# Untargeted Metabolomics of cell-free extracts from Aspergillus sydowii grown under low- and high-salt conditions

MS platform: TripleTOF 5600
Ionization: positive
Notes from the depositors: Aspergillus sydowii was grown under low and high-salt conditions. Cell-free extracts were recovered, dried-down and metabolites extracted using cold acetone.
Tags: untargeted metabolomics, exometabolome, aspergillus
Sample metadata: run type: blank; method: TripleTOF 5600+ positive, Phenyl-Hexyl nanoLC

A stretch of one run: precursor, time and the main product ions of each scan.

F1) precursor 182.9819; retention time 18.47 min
# mass rel_int
97.969 25
98.984 24
105.034 30
127.015 42
137.053 18
137.963 40
138.972 17
141.934 22
141.958 100
155.045 85

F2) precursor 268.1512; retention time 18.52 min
# mass rel_int
129.070 14
149.016 28
177.057 31
220.140 24
220.156 10
221.144 23
222.157 31
227.101 13
233.134 100
250.181 25

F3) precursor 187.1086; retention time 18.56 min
# mass rel_int
97.969 11
98.976 27
105.034 16
128.950 55
140.986 23
141.959 100
145.954 49
155.109 10
171.971 12
187.110 77

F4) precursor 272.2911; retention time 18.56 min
# mass rel_int
149.097 7
165.094 3
173.010 6
184.880 1
213.058 2
230.217 16
254.214 2
272.294 100

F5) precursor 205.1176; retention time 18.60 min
# mass rel_int
105.034 63
128.950 10
141.960 9
149.023 100
158.971 24
159.033 10
159.120 12
159.974 12
187.028 11
187.111 82

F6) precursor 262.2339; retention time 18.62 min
# mass rel_int
145.965 28
158.003 52
158.973 45
204.005 55
204.022 20
218.138 17
219.136 84
221.031 22
221.151 100
233.190 21

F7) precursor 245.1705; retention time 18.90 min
# mass rel_int
86.993 10
143.004 13
157.022 40
157.035 100
157.158 27

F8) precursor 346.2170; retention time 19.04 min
# mass rel_int
113.056 21
146.955 16
251.026 23
258.948 14
301.108 64
305.062 17
305.083 33
305.094 19
305.126 15
328.278 100

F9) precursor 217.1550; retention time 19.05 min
# mass rel_int
69.072 18
89.062 6
111.044 5
111.117 100
129.072 11
129.127 15
147.079 6
155.068 7
173.081 17
199.168 34

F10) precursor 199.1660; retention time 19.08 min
# mass rel_int
55.058 7
69.072 35
111.042 4
111.118 100
140.961 6
141.039 7
157.063 12
171.041 5
171.082 4
181.124 4

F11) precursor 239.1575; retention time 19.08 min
# mass rel_int
165.011 6
165.021 17
193.052 31
197.077 31
219.145 96
221.152 100
221.180 13

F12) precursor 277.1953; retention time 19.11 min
# mass rel_int
75.024 11
91.053 6
99.066 6
117.074 45
173.017 9
177.106 7
187.098 14
188.986 14
217.141 100
219.155 69

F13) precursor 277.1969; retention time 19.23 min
# mass rel_int
75.026 6
91.056 5
117.073 20
157.101 3
188.983 5
217.140 100
219.156 40
221.122 5
231.044 4
277.198 20

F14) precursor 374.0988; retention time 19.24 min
# mass rel_int
73.050 4
198.039 5
267.999 10
268.992 16
269.999 30
283.063 4
284.046 4
328.998 5
356.077 5
358.068 100

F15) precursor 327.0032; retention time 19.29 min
# mass rel_int
98.984 58
174.992 100
239.169 20
250.997 70
281.046 5
291.193 10

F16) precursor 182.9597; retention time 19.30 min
# mass rel_int
97.969 15
98.984 24
105.033 21
127.015 43
137.056 18
137.964 44
138.971 24
141.934 18
141.958 100
155.046 86

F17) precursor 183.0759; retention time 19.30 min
# mass rel_int
98.986 8
105.035 7
127.017 20
137.056 6
137.967 9
141.936 5
141.958 26
155.046 25
155.067 8
183.078 100

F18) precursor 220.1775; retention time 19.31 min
# mass rel_int
91.057 1
161.002 1
204.139 1
205.158 31
218.140 20
220.178 100

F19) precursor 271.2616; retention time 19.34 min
# mass rel_int
57.072 3
183.049 5
188.977 6
188.993 4
229.090 10
229.220 28
235.184 4
253.144 5
253.171 5
271.260 100

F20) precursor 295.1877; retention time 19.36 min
# mass rel_int
139.116 20
177.165 13
193.119 27
195.181 31
221.112 100
239.128 15
239.144 11
259.173 20
267.194 12
295.192 21

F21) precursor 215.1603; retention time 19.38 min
# mass rel_int
109.101 33
127.023 6
127.110 100
129.003 9
140.996 6
143.113 10
157.013 8
157.028 20
169.061 8
215.162 35

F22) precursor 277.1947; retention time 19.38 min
# mass rel_int
117.073 30
149.076 5
187.094 6
188.976 6
215.139 6
217.141 100
219.154 39
259.051 4
259.148 4
277.192 26

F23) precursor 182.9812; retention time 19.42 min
# mass rel_int
97.968 20
98.985 22
105.033 25
127.016 48
137.963 41
138.972 15
141.936 19
141.959 100
155.047 66
155.064 25

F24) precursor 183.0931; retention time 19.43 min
# mass rel_int
97.969 22
98.983 30
105.032 30
127.016 59
137.055 19
137.963 38
138.969 18
141.935 27
141.958 96
155.045 100

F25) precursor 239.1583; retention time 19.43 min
# mass rel_int
151.027 5
165.016 10
175.147 3
192.000 3
193.042 12
197.075 4
219.132 8
219.148 4
221.154 22
239.162 100

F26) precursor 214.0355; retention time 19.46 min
# mass rel_int
84.959 10
141.001 64
158.027 100
173.008 49
173.039 15

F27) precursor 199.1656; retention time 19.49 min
# mass rel_int
69.074 19
71.052 5
111.116 100
129.029 4
141.037 7
141.132 9
157.064 7

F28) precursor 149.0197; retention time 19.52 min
# mass rel_int
61.031 12
89.060 37
91.067 5
105.030 2
121.028 2
131.048 4
131.060 2
133.016 3
140.001 2
149.022 100

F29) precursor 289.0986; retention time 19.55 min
# mass rel_int
61.033 11
89.065 16
111.114 6
143.000 10
171.139 7
173.007 57
231.083 17
243.233 13
289.096 100

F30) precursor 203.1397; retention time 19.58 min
# mass rel_int
115.073 14
129.003 25
129.070 26
143.998 18
145.047 17
157.034 100
157.059 34
161.096 18
161.969 25
174.068 12

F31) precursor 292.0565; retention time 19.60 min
# mass rel_int
145.962 26
158.975 68
160.995 17
188.013 46
188.985 77
204.002 13
205.983 17
234.016 100
246.056 15
251.058 41

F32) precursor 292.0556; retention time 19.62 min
# mass rel_int
146.002 13
158.972 33
160.983 15
188.010 48
188.985 79
192.002 16
206.996 15
234.019 100
251.048 16
274.111 20

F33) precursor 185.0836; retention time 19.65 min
# mass rel_int
99.968 10
106.037 7
107.039 6
114.956 19
115.964 9
139.988 8
140.995 8
143.958 88
167.141 6
185.085 100

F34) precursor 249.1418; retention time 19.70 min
# mass rel_int
137.060 25
151.061 9
157.036 13
161.099 21
163.056 20
179.051 100
181.065 49
193.074 13
207.084 54
231.120 80

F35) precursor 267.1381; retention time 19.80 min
# mass rel_int
179.054 8
218.141 7
219.140 93
220.156 9
221.083 5
221.156 100
225.106 11
247.172 32
249.129 6
249.188 23

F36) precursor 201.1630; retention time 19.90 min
# mass rel_int
73.048 9
127.094 4
129.055 4
141.958 3
143.001 8
155.124 100
159.971 6
173.136 7
182.961 8
201.165 81

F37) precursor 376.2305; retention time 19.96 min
# mass rel_int
55.019 5
113.060 100
135.079 6
142.087 6
229.143 5
235.107 12
270.001 23
323.017 59
358.072 8
359.229 8

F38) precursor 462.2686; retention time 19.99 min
# mass rel_int
119.086 34
120.088 21
135.080 10
136.085 9
147.066 9
341.015 100
417.206 31
417.224 19
429.087 60
445.115 14

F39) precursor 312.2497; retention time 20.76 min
# mass rel_int
98.982 57
211.107 56
222.081 61
249.177 52
249.192 100
267.170 73
271.252 50
271.264 57
277.208 71
294.220 77

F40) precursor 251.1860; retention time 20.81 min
# mass rel_int
121.027 32
139.037 100
149.023 49
161.097 33
162.097 26
163.100 76
217.137 25
219.154 31
233.133 31
233.185 32

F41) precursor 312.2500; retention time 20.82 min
# mass rel_int
176.110 14
177.130 5
249.182 100
249.201 45

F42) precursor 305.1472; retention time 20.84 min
# mass rel_int
155.048 14
189.125 73
199.078 6
217.066 100
217.135 16
217.149 28
219.160 17
247.076 9
259.208 6
305.151 81

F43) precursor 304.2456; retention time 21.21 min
# mass rel_int
111.115 24
113.059 6
185.132 10
199.160 11
199.180 8
213.145 100
218.868 11
235.109 6
259.191 18
267.901 14

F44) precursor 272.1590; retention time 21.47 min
# mass rel_int
149.095 6
165.091 4
173.012 4
184.887 2
191.084 100
213.053 4
213.064 3
218.198 2
236.204 3
254.214 4

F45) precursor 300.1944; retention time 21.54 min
# mass rel_int
184.864 8
189.124 30
212.851 10
253.991 19
254.243 9
282.050 46
283.050 14
283.172 9
284.049 100
300.196 9

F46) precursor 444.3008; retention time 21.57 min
# mass rel_int
101.097 7
133.095 4
199.071 63
214.129 9
243.102 6
299.161 97
355.226 3
399.251 100
399.297 6
427.155 2

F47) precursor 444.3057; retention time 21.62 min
# mass rel_int
101.097 9
199.073 43
225.084 5
243.104 3
299.159 84
315.188 2
399.248 100
427.177 2

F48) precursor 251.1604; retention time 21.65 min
# mass rel_int
120.057 55
139.037 18
149.020 8
152.047 19
163.073 31
178.097 32
217.144 19
219.157 6
233.134 12
251.162 100

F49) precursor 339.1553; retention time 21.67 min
# mass rel_int
120.058 11
163.077 10
170.997 18
173.008 12
251.160 52
253.140 20
257.102 100
293.119 10
298.128 68
316.137 10

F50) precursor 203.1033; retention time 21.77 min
# mass rel_int
98.976 3
129.002 4
129.069 4
143.994 3
157.035 14
157.059 5
161.096 41
161.969 6
185.091 6
203.106 100

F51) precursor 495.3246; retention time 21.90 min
# mass rel_int
135.059 5
213.108 4
217.141 100
219.156 91
349.127 5
396.161 4
403.179 4
413.134 5
441.798 22
495.318 8

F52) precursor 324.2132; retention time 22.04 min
# mass rel_int
57.072 22
149.022 100
205.084 31
236.067 19
236.167 18
279.086 51
279.153 29
279.171 18
307.248 9
324.208 86

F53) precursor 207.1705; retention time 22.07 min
# mass rel_int
57.073 16
123.118 8
133.106 4
137.095 6
149.050 3
149.070 5
151.112 27
189.162 15
192.146 9
207.174 100

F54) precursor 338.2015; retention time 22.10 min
# mass rel_int
60.058 76
177.162 7
239.152 43
281.049 51
297.060 19
320.222 10
321.254 40
321.313 100
338.202 21

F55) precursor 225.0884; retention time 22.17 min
# mass rel_int
105.034 8
123.001 7
138.967 2
147.043 6
151.033 3
179.068 7
183.096 3
183.960 9
209.027 12
225.089 100

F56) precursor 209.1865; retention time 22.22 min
# mass rel_int
111.081 4
121.028 10
121.064 4
139.038 35
149.131 6
153.088 6
163.029 12
163.072 4
191.182 10
209.189 100

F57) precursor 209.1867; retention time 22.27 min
# mass rel_int
57.073 4
121.028 6
121.061 4
139.037 37
144.000 6
153.012 5
163.035 8
167.062 6
191.181 19
209.188 100

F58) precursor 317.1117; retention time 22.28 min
# mass rel_int
189.119 24
189.130 39
229.029 13
229.109 10
259.049 11
271.132 7
271.200 15
271.263 91
276.057 11
317.116 100

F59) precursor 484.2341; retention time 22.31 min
# mass rel_int
351.128 100
369.118 8
369.145 34
387.147 2
392.147 20
397.156 3
397.174 2
410.173 10

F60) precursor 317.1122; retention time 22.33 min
# mass rel_int
189.125 52
225.053 8
229.221 14
271.100 8
271.202 9
271.265 100
273.052 18
299.150 7
299.206 8
317.116 96
